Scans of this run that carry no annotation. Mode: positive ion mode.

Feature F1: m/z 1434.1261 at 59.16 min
364.315 (14) / 367.386 (18) / 392.355 (45) / 589.624 (36) / 703.558 (9) / 704.687 (100) / 730.738 (97) / 927.074 (22) / 954.945 (17) / 980.982 (59)

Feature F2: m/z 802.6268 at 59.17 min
184.025 (86) / 185.159 (8) / 414.292 (11) / 509.356 (5) / 617.758 (4) / 619.689 (4) / 661.785 (20) / 704.587 (5) / 759.697 (100) / 784.689 (11)

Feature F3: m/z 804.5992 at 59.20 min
91.054 (2) / 93.070 (2) / 125.000 (2) / 184.073 (100) / 185.077 (17) / 186.077 (5) / 322.346 (5) / 385.274 (29) / 420.324 (9) / 761.538 (3)

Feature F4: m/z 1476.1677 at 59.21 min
392.341 (16) / 605.013 (9) / 605.631 (100) / 631.729 (6) / 712.690 (4) / 718.634 (4) / 730.576 (42) / 731.212 (4) / 746.663 (81) / 997.084 (7)

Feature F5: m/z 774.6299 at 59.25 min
183.998 (100) / 184.996 (21) / 186.000 (7) / 633.769 (2) / 731.662 (3)

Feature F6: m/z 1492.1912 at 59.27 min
720.638 (25) / 734.726 (6) / 744.703 (6) / 745.833 (9) / 746.730 (100) / 747.744 (9) / 760.779 (18) / 772.770 (30) / 929.824 (6) / 1433.327 (6)

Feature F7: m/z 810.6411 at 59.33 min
184.052 (26) / 618.840 (9) / 627.617 (14) / 628.889 (11) / 629.657 (25) / 630.716 (100) / 632.716 (8) / 647.767 (5) / 648.653 (24) / 751.541 (94)

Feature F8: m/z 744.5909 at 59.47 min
180.009 (3) / 184.024 (100) / 392.326 (2) / 445.409 (2) / 480.428 (3) / 504.412 (11) / 684.567 (14) / 685.599 (7)

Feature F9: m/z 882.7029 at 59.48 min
306.134 (36) / 464.494 (46) / 478.481 (96) / 490.692 (28) / 492.533 (43) / 577.899 (70) / 580.942 (27) / 822.637 (56) / 823.647 (100) / 864.746 (28)

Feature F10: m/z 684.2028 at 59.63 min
149.045 (28) / 221.084 (35) / 225.043 (30) / 239.095 (18) / 285.010 (21) / 299.062 (17) / 341.018 (56) / 355.070 (60) / 359.029 (100) / 429.089 (36)

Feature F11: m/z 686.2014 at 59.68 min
149.045 (54) / 221.084 (48) / 341.017 (47) / 343.016 (57) / 355.070 (52) / 357.068 (56) / 359.028 (82) / 360.029 (48) / 361.026 (100) / 431.086 (46)

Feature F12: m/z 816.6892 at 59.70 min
125.000 (2) / 184.073 (100) / 185.077 (23) / 186.077 (12)

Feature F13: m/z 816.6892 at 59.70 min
184.012 (100) / 185.039 (25) / 186.016 (14) / 631.773 (4) / 757.584 (8) / 773.697 (4) / 798.732 (19)

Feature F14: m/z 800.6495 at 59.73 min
184.093 (100) / 185.080 (6) / 236.085 (5) / 407.406 (6) / 488.353 (6) / 505.481 (4) / 533.786 (10) / 617.680 (14) / 677.540 (4) / 741.746 (12)

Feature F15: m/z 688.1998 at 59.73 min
149.045 (44) / 221.084 (37) / 225.043 (31) / 343.016 (50) / 357.068 (50) / 359.031 (34) / 360.029 (39) / 361.026 (100) / 362.026 (45) / 363.024 (41)

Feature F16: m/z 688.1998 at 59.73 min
309.180 (19) / 344.857 (11) / 349.409 (12) / 356.061 (12) / 358.218 (13) / 430.127 (23) / 431.243 (100) / 432.139 (15) / 433.266 (66) / 655.384 (9)

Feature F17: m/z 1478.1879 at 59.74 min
731.835 (42) / 746.641 (69) / 748.649 (96) / 749.687 (100) / 750.506 (41) / 761.633 (41) / 772.800 (43) / 774.515 (38) / 970.999 (33) / 1460.214 (28)

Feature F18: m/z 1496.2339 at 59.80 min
746.703 (11) / 747.742 (12) / 748.712 (100) / 749.688 (17) / 750.732 (3) / 762.703 (17) / 763.733 (3) / 774.802 (3) / 931.761 (9) / 1437.293 (4)

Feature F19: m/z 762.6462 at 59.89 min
184.095 (16) / 295.238 (3) / 322.350 (100) / 323.375 (12) / 476.296 (3) / 478.307 (3) / 483.118 (3) / 608.842 (2) / 639.688 (5) / 719.508 (4)

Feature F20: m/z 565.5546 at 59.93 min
141.107 (66) / 142.175 (29) / 165.033 (44) / 253.303 (100) / 279.215 (26) / 281.339 (28) / 291.181 (71) / 309.276 (64) / 485.428 (27) / 551.147 (18)

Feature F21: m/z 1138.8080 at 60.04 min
498.574 (19) / 522.342 (19) / 652.786 (32) / 697.720 (16) / 748.806 (37) / 810.728 (22) / 905.559 (32) / 952.822 (41) / 1120.959 (100) / 1138.808 (74)

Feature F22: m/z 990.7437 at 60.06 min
386.200 (47) / 666.737 (62) / 673.291 (78) / 737.865 (47) / 787.826 (86) / 808.725 (57) / 867.747 (52) / 934.766 (89) / 972.107 (85) / 972.810 (100)

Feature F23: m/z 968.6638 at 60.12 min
276.788 (27) / 471.555 (18) / 504.216 (33) / 626.818 (86) / 644.693 (100) / 645.543 (96) / 786.736 (19) / 806.839 (82) / 829.406 (18)

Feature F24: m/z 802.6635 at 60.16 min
183.980 (100) / 185.104 (27) / 186.081 (16) / 504.502 (3) / 533.512 (2) / 534.355 (3) / 617.868 (2) / 619.805 (3) / 661.886 (4) / 759.584 (35)

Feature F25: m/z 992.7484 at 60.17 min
295.221 (8) / 388.058 (11) / 389.134 (15) / 809.739 (9) / 830.803 (10) / 926.331 (11) / 933.692 (60) / 934.656 (14) / 972.167 (13) / 974.929 (100)

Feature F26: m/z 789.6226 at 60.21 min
184.122 (100) / 185.105 (13) / 611.209 (5) / 691.451 (24)

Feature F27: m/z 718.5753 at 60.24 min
184.056 (92) / 226.250 (7) / 301.324 (5) / 349.260 (10) / 434.513 (5) / 492.329 (6) / 644.720 (5) / 675.440 (21) / 709.786 (16) / 718.584 (100)

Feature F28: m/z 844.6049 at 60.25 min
184.031 (9) / 305.294 (7) / 397.034 (6) / 533.133 (7) / 535.240 (5) / 630.601 (5) / 661.637 (8) / 721.682 (30) / 785.590 (100) / 815.483 (10)

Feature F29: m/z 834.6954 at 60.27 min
146.981 (8) / 184.073 (100) / 185.076 (7) / 344.368 (8) / 489.453 (7) / 519.226 (6) / 536.196 (6) / 650.194 (6) / 651.475 (55) / 689.029 (7)

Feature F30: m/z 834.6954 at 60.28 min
446.377 (22) / 536.361 (12) / 651.615 (100) / 654.680 (24) / 736.665 (15) / 747.573 (14) / 775.626 (75) / 776.660 (22) / 791.690 (14) / 817.548 (14)

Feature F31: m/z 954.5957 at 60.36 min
264.313 (32) / 366.073 (8) / 492.544 (9) / 612.729 (61) / 614.646 (25) / 616.537 (13) / 630.751 (100) / 792.744 (24) / 909.656 (9) / 935.916 (26)

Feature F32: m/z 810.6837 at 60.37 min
125.000 (5) / 146.982 (19) / 184.073 (100) / 252.269 (3) / 264.268 (14) / 605.550 (3) / 627.470 (3) / 627.588 (14)

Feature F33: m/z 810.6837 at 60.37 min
184.064 (6) / 264.255 (3) / 618.808 (4) / 627.627 (18) / 630.642 (100) / 632.833 (14) / 648.623 (61) / 751.659 (90) / 752.307 (3) / 792.608 (5)

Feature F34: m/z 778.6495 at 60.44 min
120.966 (15) / 164.008 (26) / 184.073 (100) / 185.077 (47) / 186.077 (47) / 187.081 (8) / 615.571 (6) / 637.553 (12) / 654.605 (8) / 735.528 (23)

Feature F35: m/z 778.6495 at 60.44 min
183.973 (25) / 184.997 (14) / 186.022 (15) / 187.089 (4) / 392.391 (8) / 414.337 (7) / 637.595 (7) / 654.679 (11) / 655.650 (5) / 735.545 (100)

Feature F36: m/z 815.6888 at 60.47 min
184.009 (100) / 184.995 (24) / 186.097 (7) / 756.625 (3) / 797.765 (23)

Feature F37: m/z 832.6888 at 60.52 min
134.880 (5) / 178.902 (6) / 184.073 (100) / 387.289 (12) / 554.282 (6) / 592.469 (6) / 631.151 (5) / 644.901 (5) / 774.008 (6) / 775.627 (7)

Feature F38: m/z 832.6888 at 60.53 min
184.016 (18) / 361.225 (9) / 387.349 (28) / 446.387 (79) / 472.363 (100) / 691.896 (8) / 773.746 (23) / 803.588 (16) / 814.660 (27) / 823.191 (8)

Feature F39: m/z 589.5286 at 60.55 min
233.270 (36) / 265.316 (50) / 279.258 (41) / 333.172 (35) / 487.270 (43) / 516.680 (100) / 543.710 (45) / 572.641 (65)

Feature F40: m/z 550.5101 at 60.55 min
91.009 (3) / 107.049 (14) / 108.053 (8) / 149.059 (10) / 150.064 (7) / 184.073 (100) / 277.988 (3) / 389.478 (3) / 395.364 (4) / 460.553 (3)

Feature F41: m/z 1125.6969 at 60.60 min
843.499 (10) / 884.298 (3) / 899.553 (48) / 955.741 (100) / 1011.632 (85) / 1067.746 (71) / 1081.417 (3) / 1082.058 (5) / 1108.066 (5) / 1125.704 (24)

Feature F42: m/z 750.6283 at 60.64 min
184.056 (100) / 185.088 (29) / 186.108 (12) / 345.266 (4) / 493.458 (2) / 626.717 (5) / 627.743 (20) / 653.554 (49) / 709.090 (4) / 733.625 (4)

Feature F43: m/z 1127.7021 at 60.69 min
901.570 (38) / 956.644 (34) / 957.644 (100) / 1011.574 (13) / 1012.695 (26) / 1013.559 (56) / 1067.751 (37) / 1068.502 (12) / 1069.767 (53) / 1109.963 (15)

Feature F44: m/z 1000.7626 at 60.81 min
551.586 (19) / 657.727 (45) / 658.625 (100) / 676.751 (23) / 717.330 (20) / 838.762 (18) / 967.951 (26) / 968.966 (16) / 982.165 (61) / 983.859 (18)

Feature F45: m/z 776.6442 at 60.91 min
183.978 (100) / 185.008 (29) / 186.017 (10)

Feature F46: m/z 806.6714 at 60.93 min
264.332 (11) / 278.285 (11) / 387.299 (26) / 420.362 (100) / 446.388 (30) / 492.524 (13) / 626.706 (51) / 644.738 (18) / 763.655 (11) / 788.689 (30)

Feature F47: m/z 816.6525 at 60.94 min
183.997 (100) / 185.093 (8) / 186.130 (4) / 505.431 (2) / 512.898 (8) / 524.543 (3) / 763.294 (4) / 781.204 (6) / 792.243 (3)

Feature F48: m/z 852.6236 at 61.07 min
125.000 (3) / 184.073 (100) / 185.077 (18) / 186.078 (7)

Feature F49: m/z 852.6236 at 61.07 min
184.024 (44) / 185.050 (11) / 186.067 (6) / 669.639 (6) / 709.789 (6) / 710.780 (18) / 711.710 (100) / 712.687 (4) / 754.737 (3) / 793.731 (14)

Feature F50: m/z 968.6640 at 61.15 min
378.214 (49) / 471.292 (63) / 573.536 (80) / 576.338 (63) / 582.576 (73) / 681.847 (77) / 820.468 (57) / 907.916 (59) / 950.237 (100) / 950.971 (80)

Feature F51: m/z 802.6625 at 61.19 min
184.008 (100) / 185.113 (24) / 186.120 (8) / 659.918 (2) / 661.789 (8) / 759.671 (7)

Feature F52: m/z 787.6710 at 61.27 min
184.095 (100) / 185.183 (11) / 198.141 (4) / 212.157 (5) / 496.542 (5) / 505.213 (9) / 519.522 (6) / 666.039 (4) / 669.642 (11) / 771.822 (9)

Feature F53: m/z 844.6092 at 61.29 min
184.008 (62) / 184.988 (46) / 520.586 (45) / 563.440 (19) / 784.952 (23) / 785.736 (100) / 788.541 (42) / 801.583 (24) / 808.179 (38) / 826.498 (41)

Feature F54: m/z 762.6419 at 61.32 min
184.048 (100) / 185.108 (30) / 294.358 (23) / 506.286 (15) / 524.635 (14) / 637.497 (13) / 639.742 (32) / 664.730 (29) / 744.751 (13) / 745.397 (17)

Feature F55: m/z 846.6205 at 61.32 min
120.966 (21) / 146.982 (61) / 164.008 (39) / 184.073 (100) / 397.367 (10) / 641.585 (16) / 663.568 (45) / 683.597 (15) / 705.578 (73) / 787.560 (63)

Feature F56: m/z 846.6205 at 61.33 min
460.298 (3) / 531.475 (4) / 663.779 (5) / 705.763 (6) / 723.624 (9) / 748.666 (6) / 787.701 (100) / 803.853 (9) / 816.741 (3) / 828.761 (4)

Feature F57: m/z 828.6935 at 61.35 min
184.060 (100) / 185.072 (15) / 186.167 (8) / 543.510 (4) / 643.659 (7) / 685.778 (5) / 687.612 (58) / 688.551 (6) / 785.705 (15) / 810.780 (17)

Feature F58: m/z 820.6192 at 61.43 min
184.043 (6) / 492.291 (3) / 591.663 (2) / 637.587 (5) / 722.837 (2) / 733.829 (3) / 761.625 (100) / 762.699 (6) / 777.720 (4) / 791.086 (3)

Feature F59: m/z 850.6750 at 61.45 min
125.000 (3) / 184.073 (100) / 850.674 (61)

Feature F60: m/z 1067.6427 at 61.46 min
240.060 (6) / 324.313 (5) / 390.035 (33) / 425.949 (5) / 518.729 (5) / 787.330 (24) / 843.392 (84) / 899.456 (100) / 955.519 (89) / 1011.577 (24)

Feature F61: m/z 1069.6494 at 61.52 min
91.981 (7) / 694.685 (7) / 770.684 (7) / 844.399 (28) / 845.397 (65) / 900.463 (29) / 901.467 (74) / 956.517 (11) / 957.525 (100) / 1013.590 (18)

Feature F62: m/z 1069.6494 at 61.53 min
956.634 (4) / 957.648 (14) / 1012.656 (14) / 1013.637 (100) / 1014.565 (3)

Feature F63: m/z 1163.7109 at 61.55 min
547.387 (32) / 658.776 (21) / 663.443 (19) / 796.727 (34) / 836.884 (21) / 879.700 (28) / 1103.895 (40) / 1106.077 (39) / 1116.115 (25) / 1146.596 (100)

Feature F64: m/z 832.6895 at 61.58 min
472.438 (27) / 474.425 (35) / 492.441 (25) / 526.232 (23) / 549.462 (21) / 693.536 (26) / 743.469 (23) / 751.136 (29) / 789.553 (100) / 815.758 (32)

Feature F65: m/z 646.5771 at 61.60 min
155.173 (11) / 203.065 (11) / 264.118 (32) / 424.352 (13) / 525.160 (11) / 548.760 (13) / 626.689 (19) / 628.734 (100) / 629.707 (12) / 643.340 (10)

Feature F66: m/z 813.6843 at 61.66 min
184.013 (100) / 184.964 (8) / 531.562 (2) / 633.689 (4) / 755.394 (11) / 796.843 (13)

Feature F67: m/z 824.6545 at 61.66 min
184.013 (100) / 683.638 (19) / 764.730 (5) / 765.655 (24)

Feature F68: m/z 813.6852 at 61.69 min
184.004 (100) / 631.685 (4) / 632.734 (3) / 633.768 (13) / 635.793 (3) / 651.236 (3) / 651.907 (3) / 753.701 (2) / 754.564 (6) / 795.758 (23)

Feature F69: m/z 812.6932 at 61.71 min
184.090 (26) / 630.776 (11) / 631.719 (32) / 632.719 (100) / 633.771 (6) / 634.746 (13) / 648.718 (6) / 649.797 (16) / 650.711 (53) / 753.735 (45)

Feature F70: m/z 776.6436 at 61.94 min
184.035 (100) / 185.014 (29) / 186.092 (11) / 652.746 (2) / 776.642 (3)

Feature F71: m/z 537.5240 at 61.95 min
127.063 (12) / 141.166 (14) / 155.160 (18) / 169.198 (22) / 183.157 (10) / 225.159 (39) / 239.279 (14) / 263.231 (33) / 281.229 (100) / 297.252 (42)

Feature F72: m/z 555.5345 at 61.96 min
233.085 (98) / 265.204 (44) / 305.241 (34) / 387.333 (33) / 410.298 (64) / 457.315 (53) / 500.402 (46) / 524.905 (39) / 537.604 (100) / 538.220 (38)

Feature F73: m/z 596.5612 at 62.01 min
313.033 (23) / 441.369 (15) / 457.492 (9) / 498.299 (23) / 541.476 (11) / 575.052 (5) / 591.102 (32) / 596.567 (100)

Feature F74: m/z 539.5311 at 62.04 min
156.138 (12) / 169.208 (19) / 170.186 (14) / 183.187 (15) / 184.176 (17) / 265.303 (26) / 281.340 (75) / 282.315 (100) / 454.213 (13) / 521.562 (27)

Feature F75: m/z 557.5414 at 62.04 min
319.395 (64) / 343.133 (34) / 359.400 (26) / 437.863 (33) / 473.504 (79) / 497.314 (80) / 501.252 (39) / 514.423 (100) / 539.641 (72) / 541.188 (61)

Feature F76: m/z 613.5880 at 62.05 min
271.341 (56) / 297.333 (100) / 337.285 (44) / 353.347 (44) / 356.141 (67) / 358.415 (43) / 371.352 (61) / 389.237 (54) / 512.331 (65) / 596.832 (44)

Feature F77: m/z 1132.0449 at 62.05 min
388.286 (95) / 465.854 (23) / 486.059 (28) / 522.573 (48) / 748.469 (48) / 893.638 (100) / 1072.157 (83) / 1083.464 (78) / 1100.963 (100) / 1115.088 (29)

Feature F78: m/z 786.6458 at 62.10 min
184.050 (35) / 343.302 (2) / 462.345 (3) / 503.310 (3) / 504.870 (2) / 506.244 (5) / 727.644 (7) / 731.391 (44) / 769.878 (3) / 786.636 (100)

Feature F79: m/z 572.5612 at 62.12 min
250.155 (43) / 311.359 (21) / 319.173 (52) / 373.810 (58) / 389.108 (33) / 423.167 (17) / 460.462 (24) / 499.336 (40) / 530.370 (27) / 555.296 (100)

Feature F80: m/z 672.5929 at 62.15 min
427.340 (4) / 459.349 (19) / 538.569 (10) / 584.505 (6) / 612.566 (37) / 614.452 (5) / 622.751 (4) / 654.517 (21) / 655.664 (34) / 672.584 (100)

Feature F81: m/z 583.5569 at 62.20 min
240.211 (30) / 241.279 (25) / 245.214 (9) / 268.269 (9) / 269.231 (45) / 315.307 (9) / 407.438 (9) / 547.082 (10) / 565.656 (100) / 566.414 (13)

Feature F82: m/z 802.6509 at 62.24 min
184.021 (100) / 185.045 (28) / 186.087 (9) / 411.270 (3) / 619.644 (8) / 633.799 (6) / 643.644 (5) / 661.878 (7) / 784.884 (19) / 785.640 (4)

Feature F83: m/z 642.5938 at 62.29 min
340.361 (28) / 341.418 (45) / 342.416 (29) / 343.393 (26) / 369.328 (41) / 383.331 (26) / 537.703 (25) / 607.631 (82) / 624.727 (74) / 625.675 (100)

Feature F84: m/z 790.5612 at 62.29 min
184.146 (100) / 382.294 (86) / 605.672 (83) / 688.801 (82) / 692.321 (62) / 731.339 (24) / 734.354 (48) / 758.639 (41) / 772.778 (83) / 777.637 (42)

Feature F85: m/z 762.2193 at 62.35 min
184.058 (100) / 281.033 (33) / 282.046 (30) / 283.023 (47) / 431.108 (36) / 433.160 (19) / 505.163 (51) / 506.165 (38) / 507.130 (56) / 620.689 (34)

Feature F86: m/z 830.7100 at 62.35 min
184.032 (98) / 489.276 (78) / 490.240 (67) / 491.260 (100) / 492.509 (50) / 568.609 (41) / 732.619 (34) / 787.562 (67) / 812.975 (54) / 817.641 (36)

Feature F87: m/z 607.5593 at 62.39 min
265.246 (20) / 266.261 (24) / 267.229 (18) / 268.293 (12) / 322.307 (7) / 339.305 (47) / 342.324 (10) / 533.586 (7) / 551.479 (14) / 589.612 (100)

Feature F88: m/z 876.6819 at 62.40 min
183.985 (100) / 592.696 (6) / 689.090 (7) / 693.624 (6) / 696.622 (6) / 817.618 (23) / 825.577 (7) / 833.717 (13) / 858.733 (48) / 859.975 (12)

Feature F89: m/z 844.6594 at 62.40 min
184.043 (100) / 185.024 (27) / 186.134 (12) / 464.469 (4) / 659.793 (48) / 661.780 (5) / 746.613 (3) / 785.644 (31) / 801.765 (4) / 826.746 (4)

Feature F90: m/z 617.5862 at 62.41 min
265.239 (6) / 266.293 (29) / 279.263 (51) / 293.292 (12) / 307.335 (64) / 335.277 (42) / 341.325 (11) / 543.486 (8) / 581.778 (7) / 599.586 (100)

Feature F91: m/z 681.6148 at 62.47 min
341.304 (4) / 381.452 (6) / 383.360 (6) / 408.353 (4) / 535.745 (5) / 537.605 (5) / 576.653 (7) / 663.644 (30) / 664.658 (5) / 681.616 (100)

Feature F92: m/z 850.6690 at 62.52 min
184.018 (75) / 645.753 (2) / 667.640 (9) / 670.978 (2) / 709.822 (2) / 727.687 (6) / 790.789 (7) / 791.612 (44) / 807.776 (2) / 850.677 (100)

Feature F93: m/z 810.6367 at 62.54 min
618.777 (7) / 630.674 (100) / 632.795 (13) / 648.770 (38) / 751.559 (11) / 792.898 (2) / 810.637 (3)

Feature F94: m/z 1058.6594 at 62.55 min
390.107 (32) / 426.131 (49) / 820.882 (48) / 998.909 (29) / 999.724 (72) / 1002.870 (28) / 1022.746 (87) / 1030.811 (29) / 1031.742 (30) / 1040.911 (100)

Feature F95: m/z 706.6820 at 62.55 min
184.073 (100) / 185.077 (2) / 411.348 (3) / 461.361 (2) / 545.452 (3) / 580.362 (5)

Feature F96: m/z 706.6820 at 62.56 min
184.011 (100) / 411.430 (22) / 461.384 (15) / 545.557 (23) / 565.690 (37) / 579.608 (27) / 580.484 (64) / 601.596 (12) / 648.753 (27) / 689.645 (50)

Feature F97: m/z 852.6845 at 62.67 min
184.024 (100) / 571.358 (5) / 582.717 (5) / 669.717 (11) / 711.880 (8) / 754.693 (8) / 765.583 (5) / 793.029 (5) / 793.687 (47) / 834.629 (7)

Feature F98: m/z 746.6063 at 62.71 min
183.975 (100) / 582.433 (2) / 686.459 (4) / 710.777 (5) / 716.856 (5) / 727.824 (8) / 728.580 (5)

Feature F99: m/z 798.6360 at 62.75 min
184.039 (39) / 532.526 (5) / 591.451 (4) / 617.000 (3) / 618.680 (3) / 636.626 (5) / 738.674 (17) / 739.605 (100) / 789.326 (3) / 790.201 (5)

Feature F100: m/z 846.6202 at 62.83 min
124.999 (2) / 146.982 (12) / 184.073 (100) / 185.077 (6) / 186.077 (5) / 399.224 (3) / 641.587 (4) / 661.612 (3) / 663.567 (8) / 787.560 (14)

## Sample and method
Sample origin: Homo sapiens
Instrument: LTQ Orbitrap Velos
Sample: material: cultured lung cells, lipid extract; extract: MPLEx chloroform/methanol, organic phase (lipids); treatment: mock infection; method: lipidomics LC-MS/MS, positive mode, C18 column, LTQ Orbitrap Velos; time: 12 h; strain: Calu-3
Project: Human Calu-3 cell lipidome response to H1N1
